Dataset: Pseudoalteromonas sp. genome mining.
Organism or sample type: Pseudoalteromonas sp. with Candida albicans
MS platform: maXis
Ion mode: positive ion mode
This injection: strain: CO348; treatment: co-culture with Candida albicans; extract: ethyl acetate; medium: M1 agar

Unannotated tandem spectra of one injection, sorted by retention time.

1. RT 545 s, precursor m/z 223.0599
+ (0-10%)	153.137,161.096,177.950,180.930,188.035,207.068,211.144
++ (10-30%)	97.965,105.068,113.964,116.990,134.031,140.985,141.960,148.105,169.032,176.072,179.027,189.025,190.024,192.996,205.019
+++ (30-70%)	191.001,191.998,208.034,210.009
++++ (70-100%)	207.030,209.011

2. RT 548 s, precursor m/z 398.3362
+ (0-10%)	98.095,115.957,245.075,263.078
+++ (30-70%)	396.324
++++ (70-100%)	398.340

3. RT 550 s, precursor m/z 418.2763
+ (0-10%)	97.099,109.067,109.104,123.028,123.050,125.097,137.058,137.129,148.118,156.144,157.022,181.053,191.033,197.046,225.108,232.018,233.043,240.984,249.184,279.159,284.233,301.067,328.117,329.955,341.892
++ (10-30%)	150.075
+++ (30-70%)	418.281
++++ (70-100%)	136.060

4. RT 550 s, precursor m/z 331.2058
+ (0-10%)	98.069,112.042,130.149,144.120,148.033,149.060,168.989,172.034,176.991,191.018,207.037,207.959,209.126,213.050,231.173,239.171,254.072,259.005,269.204,269.703,289.180,295.194,299.049,301.237,313.205,317.208
++ (10-30%)	225.039
++++ (70-100%)	331.208

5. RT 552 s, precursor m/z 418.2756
+ (0-10%)	120.087,148.000,152.109,152.969,158.012,168.919,187.983,191.175,197.029,225.061,227.092,230.002,234.015,235.143,257.187,264.947,280.028,311.162,321.062,357.176,371.818,377.968,381.222,381.328,400.237
++ (10-30%)	137.068,150.079
++++ (70-100%)	136.060

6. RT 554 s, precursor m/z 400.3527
+ (0-10%)	100.045,114.960,115.958,117.959,123.076,128.964,130.063,133.968,136.060,147.000,150.961,165.007,176.067,197.051,211.964,224.122,228.835,243.092,244.916,259.950,267.064,331.951,334.993,351.963,373.960,393.980
++ (10-30%)	398.342
++++ (70-100%)	400.355

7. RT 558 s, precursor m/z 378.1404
+ (0-10%)	115.056,117.089,122.055,124.034,125.068,136.063,136.082,146.060,149.860,152.864,159.108,161.102,202.118,210.120,214.891,227.000,227.108,228.923,229.135,272.098,273.148,282.927,287.131,295.189,311.959
++ (10-30%)	107.049
+++ (30-70%)	209.115
++++ (70-100%)	135.078

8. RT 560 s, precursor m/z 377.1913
+ (0-10%)	108.047,108.078,124.035,138.041,139.005,145.094,150.937,171.053,178.107,190.114,210.124,213.074,217.051,228.120,231.986,253.163,255.059,275.072,283.975,284.132,310.100,316.932,361.153
++ (10-30%)	107.049,136.080,294.849
+++ (30-70%)	209.116
++++ (70-100%)	135.078

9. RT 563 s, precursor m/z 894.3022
++ (10-30%)	212.062,229.091,229.118,238.967,240.962,247.148,272.992,303.989,305.018,326.129,333.008,343.160,360.187,414.233,425.202,460.262,874.301,877.286
+++ (30-70%)	214.116,246.141,300.984,302.982,328.163,335.007,442.228
++++ (70-100%)	214.968,216.967,459.256

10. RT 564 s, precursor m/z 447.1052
+ (0-10%)	121.099,124.066,150.080,160.985,174.082,184.959,197.012,201.099,230.057,289.140,310.789,311.248,327.113,330.056,330.080,331.063,351.055,400.960
++ (10-30%)	151.002,216.961,312.073
+++ (30-70%)	136.058,175.004,193.012,211.024,311.058
++++ (70-100%)	229.036,329.067

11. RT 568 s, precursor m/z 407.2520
+ (0-10%)	97.098,103.037,125.019,134.056,138.090,139.025,155.017,155.984,162.988,171.011,176.975,180.098,190.021,226.948,258.952,281.043,287.044,299.048,328.845,338.080,385.982
++ (10-30%)	121.037,125.097,187.078,389.238,390.257
+++ (30-70%)	407.253
++++ (70-100%)	139.048

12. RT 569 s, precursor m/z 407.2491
+ (0-10%)	95.032,116.956,121.099,124.039,133.011,195.033,197.034,215.107,217.128,218.876,223.010,225.045,234.074,271.150,278.195,285.927,330.007,337.975,389.253
++ (10-30%)	113.095,121.038,125.096,136.062,140.054,171.011,223.063
+++ (30-70%)	407.249
++++ (70-100%)	139.048

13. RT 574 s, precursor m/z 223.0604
+ (0-10%)	125.052,130.063,133.010,143.936,145.045,146.974,148.960,151.021,156.970,164.985,165.040,169.033,177.050,177.953,189.019,190.956,192.996,203.176,211.009,212.933,214.985,216.975
++ (10-30%)	192.003,210.012
+++ (30-70%)	208.030,209.011
++++ (70-100%)	191.000,207.031

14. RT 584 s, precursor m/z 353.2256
+ (0-10%)	99.079,101.041,103.125,107.048,109.063,122.101,130.065,136.064,143.080,145.061,159.950,167.108,174.126,192.040,195.095,235.128,248.070,251.087,253.033,263.205,281.215,282.136,289.129,294.272,309.176,351.020,351.187
++++ (70-100%)	353.231

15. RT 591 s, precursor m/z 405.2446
+ (0-10%)	109.068,123.078,136.978,150.139,151.144,153.004,155.059,173.047,180.993,203.140,209.019,217.196,218.011,225.007,244.084,247.104,278.107,280.903,316.871,327.659,329.822,338.889,349.969,369.226
++ (10-30%)	171.013,223.060,387.235
++++ (70-100%)	137.043

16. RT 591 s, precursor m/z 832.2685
+ (0-10%)	418.277,427.222,429.225
++ (10-30%)	209.954,214.116,215.120,232.128,283.142,303.004,305.001,328.223,329.148,346.169,383.187,388.036,411.185,428.217,457.118,485.093,814.253,815.240,832.269
+++ (30-70%)	131.048,229.091,328.157,445.237
++++ (70-100%)	208.958,210.957

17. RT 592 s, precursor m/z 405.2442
+ (0-10%)	119.087,126.100,138.046,158.082,167.051,171.929,172.073,202.874,207.033,208.027,210.951,211.061,212.131,226.256,247.036,251.193,270.070,293.077,296.045,297.082,309.166,339.056,355.203,360.928
++ (10-30%)	171.012,225.039,387.239
++++ (70-100%)	137.043

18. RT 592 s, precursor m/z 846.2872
+ (0-10%)	247.144,343.162,414.221,487.105,644.001,828.269,830.258
++ (10-30%)	131.048,214.118,229.093,246.142,302.999,304.995,328.159,329.154,360.188,386.031,413.253,425.203,442.230,460.255,827.258,829.264,844.281,846.295
+++ (30-70%)	208.957,210.955
++++ (70-100%)	459.255

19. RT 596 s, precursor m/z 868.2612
+ (0-10%)	208.958,210.953,252.055,394.147,621.132,639.142,641.136,664.176,666.177,709.172,736.163,737.161,738.156,739.147,754.192,756.183,757.191,790.223
++ (10-30%)	753.185,755.182
++++ (70-100%)	866.269,868.269

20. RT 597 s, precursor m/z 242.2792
++ (10-30%)	107.035,133.088,134.988,147.073,156.885,177.095,207.137,216.136,219.077,226.133,227.017
+++ (30-70%)	112.113,126.088,127.915,134.090,135.093,205.948
++++ (70-100%)	225.042

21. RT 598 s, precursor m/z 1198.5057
+ (0-10%)	459.264,753.175,871.268,898.190
++ (10-30%)	870.276
+++ (30-70%)	867.276,869.270
++++ (70-100%)	866.274,868.270

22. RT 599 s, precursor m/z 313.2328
++ (10-30%)	97.102,99.041,107.081,111.036,113.095,137.113,138.101,143.084,143.928,148.114,155.135,159.078,170.972,184.109,191.187,210.120,228.074,248.217,266.992,272.153,301.203
+++ (30-70%)	109.099,155.103,207.029,223.062,277.209
++++ (70-100%)	225.041,271.148

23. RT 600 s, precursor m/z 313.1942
+ (0-10%)	105.068,119.086,121.101,136.055,147.076,149.131,160.084,161.135,163.108,164.078,176.133,185.041,193.081,202.033,203.020,207.029,227.020,252.089,266.141,272.156,281.051,293.209,297.023,299.052
++ (10-30%)	223.060,225.037,271.147
++++ (70-100%)	313.199

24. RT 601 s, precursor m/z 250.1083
+ (0-10%)	109.050,109.073,112.077,135.045,146.050,165.028,167.020,183.049,184.043,233.163,250.109
++ (10-30%)	134.044,194.048
++++ (70-100%)	182.047

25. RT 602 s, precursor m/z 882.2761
+ (0-10%)	252.052,264.058,297.159,329.158,365.139,408.154,408.179,442.232,635.149,637.140,653.155,655.164,721.198,723.161,725.181,750.175,751.185,752.169,753.162,753.204,768.213,770.196,838.267,880.475
++ (10-30%)	767.198,769.198
++++ (70-100%)	880.287,882.285

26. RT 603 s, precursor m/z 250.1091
+ (0-10%)	122.080,125.010,133.099,135.045,135.091,147.111,148.977,149.097,152.053,163.120,165.024,170.059,170.088,183.051,183.909,183.962,204.942,218.178,221.088,233.983,234.167
++ (10-30%)	123.088,134.048,194.044,205.167,233.166
++++ (70-100%)	182.046

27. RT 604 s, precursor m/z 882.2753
+ (0-10%)	208.962,210.954,408.183,473.126,635.146,655.154,678.185,725.176,749.195,750.169,751.187,752.168,768.198,770.206,771.213,802.233,803.246,861.308
++ (10-30%)	767.204,769.201
++++ (70-100%)	880.287,882.284

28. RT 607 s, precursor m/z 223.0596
+ (0-10%)	133.012,137.961,149.045,162.970,164.986,189.019,192.994,194.991,198.990
++ (10-30%)	191.999,208.032,210.008,211.010
++++ (70-100%)	190.999,207.031,209.009

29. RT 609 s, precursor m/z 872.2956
++ (10-30%)	129.067,132.055,156.051,157.063,184.956,186.955,229.088,235.074,328.161,329.143,342.175,343.163,360.187,412.054,414.047,442.226,485.120,855.279
+++ (30-70%)	214.116,234.973,236.972,246.142,459.254,460.258
++++ (70-100%)	131.046,250.095,329.013,331.017

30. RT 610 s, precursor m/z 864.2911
++ (10-30%)	131.048,184.954,209.965,229.087,229.121,230.086,246.143,280.128,298.135,303.001,304.003,311.135,326.148,328.166,343.157,360.191,404.042,406.040,425.199,441.235,442.231,525.285
+++ (30-70%)	214.115,304.998,329.146,459.255
++++ (70-100%)	208.958,210.955
